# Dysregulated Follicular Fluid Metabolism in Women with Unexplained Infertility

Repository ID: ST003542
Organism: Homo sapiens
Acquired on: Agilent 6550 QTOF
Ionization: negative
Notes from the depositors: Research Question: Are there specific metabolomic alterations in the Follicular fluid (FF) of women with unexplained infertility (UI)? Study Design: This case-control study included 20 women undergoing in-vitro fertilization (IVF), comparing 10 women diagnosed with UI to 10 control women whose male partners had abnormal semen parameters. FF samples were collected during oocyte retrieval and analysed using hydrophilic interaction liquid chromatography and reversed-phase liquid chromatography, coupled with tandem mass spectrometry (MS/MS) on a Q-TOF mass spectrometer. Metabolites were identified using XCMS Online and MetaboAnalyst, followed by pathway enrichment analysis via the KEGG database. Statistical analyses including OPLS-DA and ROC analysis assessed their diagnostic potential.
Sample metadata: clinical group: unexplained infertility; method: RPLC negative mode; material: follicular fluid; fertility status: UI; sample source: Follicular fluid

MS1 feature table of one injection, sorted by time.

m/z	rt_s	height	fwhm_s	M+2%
248.9935	508	2.0e3	162	-
260.9906	508	1.5e3	24	-
168.9904	508	1.1e3	59	-
631.0112	511	2.7e3	148	-
641.0158	511	2.6e3	55	-
316.9821	511	2.3e3	45	-
350.9946	511	1.8e3	45	-
429.2975	511	1.2e3	30	-
162.0184	511	1.1e3	177	-
377.0837	511	9.1e2	100	-
275.1667	511	8.5e2	25	-
617.0102	515	2.7e3	246	-
659.0199	515	2.7e3	79	-
661.0186	515	2.6e3	116	-
639.0104	515	2.5e3	109	-
348.9927	515	2.5e3	242	-
236.9934	515	2.1e3	37	-
672.2131	515	2.1e3	21	-
286.9924	515	2.0e3	135	-
670.2166	515	1.8e3	21	-
146.9867	515	1.4e3	155	-
370.9890	515	1.4e3	34	-
674.2193	515	1.0e3	21	-
223.8463	515	1.0e3	92	-
383.2923	515	1.0e3	21	-
132.9898	515	9.1e2	103	-
645.0159	520	2.7e3	115	-
633.0142	520	2.7e3	192	-
319.2259	520	2.1e3	40	-
616.2569	520	2.1e3	25	-
664.1992	520	2.0e3	25	-
397.2194	520	2.0e3	42	-
364.9928	520	1.9e3	94	-
666.1970	520	1.8e3	29	-
510.2357	520	1.6e3	29	-
208.9849	520	1.3e3	52	-
238.9942	520	1.1e3	58	-
187.8711	520	9.7e2	53	-
681.0160	526	2.3e3	154	-
357.2192	526	1.8e3	29	-
312.9944	526	1.5e3	42	-
288.9977	526	1.3e3	42	-
313.2365	526	1.2e3	33	-
622.2875	526	1.1e3	18	-
359.2182	526	9.5e2	21	-
345.2403	529	2.3e3	31	-
338.9937	529	1.8e3	40	-
270.9819	529	1.5e3	39	-
643.2037	529	1.3e3	45	-
210.9966	529	1.3e3	129	-
253.2152	529	1.2e3	37	-
759.0322	529	1.2e3	44	-
593.2556	529	1.2e3	34	-
660.2561	529	1.1e3	26	-
441.2543	529	1.1e3	34	-
200.9959	529	9.5e2	128	-
612.3302	534	2.6e3	39	-
592.2984	534	2.4e3	43	-
526.2913	534	2.1e3	42	-
745.0301	534	1.3e3	29	-
224.0672	534	1.2e3	16	-
862.4884	534	1.1e3	25	-
230.9873	538	1.9e3	142	-
760.4796	538	1.2e3	26	-
313.1669	538	1.2e3	53	-
576.2997	538	1.2e3	20	-
438.2959	538	1.1e3	20	-
683.0160	542	2.3e3	187	-
386.2352	542	1.6e3	34	-
397.1394	542	1.3e3	40	-
806.4993	545	2.5e3	37	-
359.2319	545	1.8e3	20	-
471.2257	545	1.7e3	25	-
931.6135	545	1.6e3	21	-
574.3054	545	1.6e3	25	-
410.2328	545	1.1e3	21	-
624.2235	545	1.1e3	24	-
820.5152	551	2.5e3	33	-
650.2223	551	2.3e3	53	-
524.3267	551	2.2e3	25	-
675.0187	551	2.2e3	121	-
644.1967	551	1.6e3	51	-
440.0707	551	1.4e3	25	-
647.2199	551	1.1e3	34	-
422.2282	554	2.6e3	46	-
597.3024	554	2.2e3	30	-
415.3192	554	2.1e3	20	-
363.2087	554	2.0e3	26	-
652.2267	554	1.3e3	45	-
362.2359	554	1.1e3	26	-
626.2198	554	1.1e3	34	-
526.3490	559	2.5e3	29	-
775.0267	559	1.7e3	63	-
256.9837	559	1.6e3	52	-
799.0380	559	1.6e3	29	-
250.9945	559	1.4e3	109	-
212.9985	559	1.3e3	39	-
700.1574	559	1.2e3	51	-
325.2728	563	2.3e3	28	-
608.3290	563	2.1e3	25	-
409.2353	563	2.1e3	63	-
373.2733	563	2.0e3	21	-
621.2962	563	1.8e3	62	-
490.3303	563	1.7e3	25	-
182.9874	563	1.5e3	82	-
435.3105	563	1.5e3	33	-
166.9924	563	1.4e3	91	-
344.9898	563	1.4e3	50	-
388.2539	563	1.3e3	21	-
130.9916	563	1.3e3	122	-
305.2463	568	2.6e3	28	-
595.0053	568	2.5e3	97	-
340.9972	568	2.5e3	21	-
609.0070	568	2.4e3	49	-
232.9864	568	2.0e3	154	-
260.9945	568	1.8e3	115	-
393.2980	568	1.6e3	21	-
234.9976	568	1.2e3	95	-
338.9967	571	2.2e3	62	-
392.3145	571	2.2e3	22	-
552.3644	571	2.2e3	28	-
326.9928	571	2.1e3	184	-
344.9957	571	2.1e3	67	-
491.2831	571	2.1e3	36	-
236.9911	571	2.1e3	69	-
442.9992	571	2.0e3	51	-
224.9958	571	1.9e3	118	-
198.9957	571	1.3e3	33	-
479.2853	575	2.7e3	40	-
483.3673	575	2.7e3	42	-
292.9889	575	2.4e3	149	-
529.0058	575	2.1e3	24	-
848.5468	575	2.1e3	21	-
672.2285	575	1.9e3	43	-
381.2306	575	1.7e3	29	-
380.3146	575	1.6e3	14	-
479.3358	575	1.4e3	37	-
430.9980	578	2.5e3	33	-
721.0232	578	2.3e3	86	-
809.0285	578	1.9e3	39	-
375.2873	578	1.8e3	17	-
299.0122	578	1.6e3	52	-
298.9912	582	2.8e3	161	-
678.2508	582	2.5e3	29	-
701.0096	582	2.2e3	30	-
415.2248	582	2.2e3	24	-
487.0054	582	2.2e3	35	-
402.9976	582	2.1e3	62	-
767.0255	582	1.9e3	63	-
332.9942	582	1.9e3	132	-
461.3235	582	1.8e3	38	-
162.9997	582	1.7e3	102	-
112.9845	582	1.7e3	210	-
726.1888	582	1.5e3	17	-
402.2998	585	2.8e3	20	-
394.3303	585	2.7e3	13	-
437.3241	585	2.5e3	41	-
737.0128	585	2.4e3	68	-
290.9881	585	2.4e3	85	-
423.0014	585	2.2e3	62	-
337.2036	585	2.2e3	54	-
451.3406	585	2.2e3	20	-
439.2248	585	2.1e3	16	-
761.0213	585	2.0e3	74	-
376.9938	585	2.0e3	144	-
294.9909	585	1.9e3	80	-
862.5623	585	1.8e3	16	-
154.9916	585	1.8e3	177	-
186.9969	585	1.8e3	49	-
879.0350	585	1.7e3	21	-
580.9907	588	2.7e3	20	-
783.0204	588	2.6e3	73	-
336.9938	588	2.5e3	229	-
801.0225	588	2.4e3	68	-
795.0189	588	2.4e3	99	-
781.0174	588	2.2e3	62	-
463.2245	588	2.2e3	28	-
739.0116	588	2.1e3	85	-
735.0147	588	2.0e3	161	-
453.3548	588	2.0e3	17	-
262.9957	588	1.7e3	97	-
431.3146	588	1.6e3	13	-
546.3469	591	2.7e3	26	-
789.0179	591	2.5e3	58	-
815.0222	591	2.5e3	33	-
731.0171	591	2.4e3	110	-
831.0168	591	2.3e3	85	-
695.0171	591	2.3e3	120	-
843.0279	591	2.3e3	36	-
817.0219	591	2.1e3	93	-
689.0085	591	2.1e3	76	-
853.0282	591	2.1e3	40	-
855.0305	591	2.0e3	28	-
753.0202	591	2.0e3	70	-
435.2087	591	1.8e3	17	-
140.9946	591	1.8e3	137	-
202.9944	591	1.7e3	108	-
260.9955	591	1.6e3	68	-
380.9941	596	2.6e3	80	-
443.3152	596	2.5e3	14	-
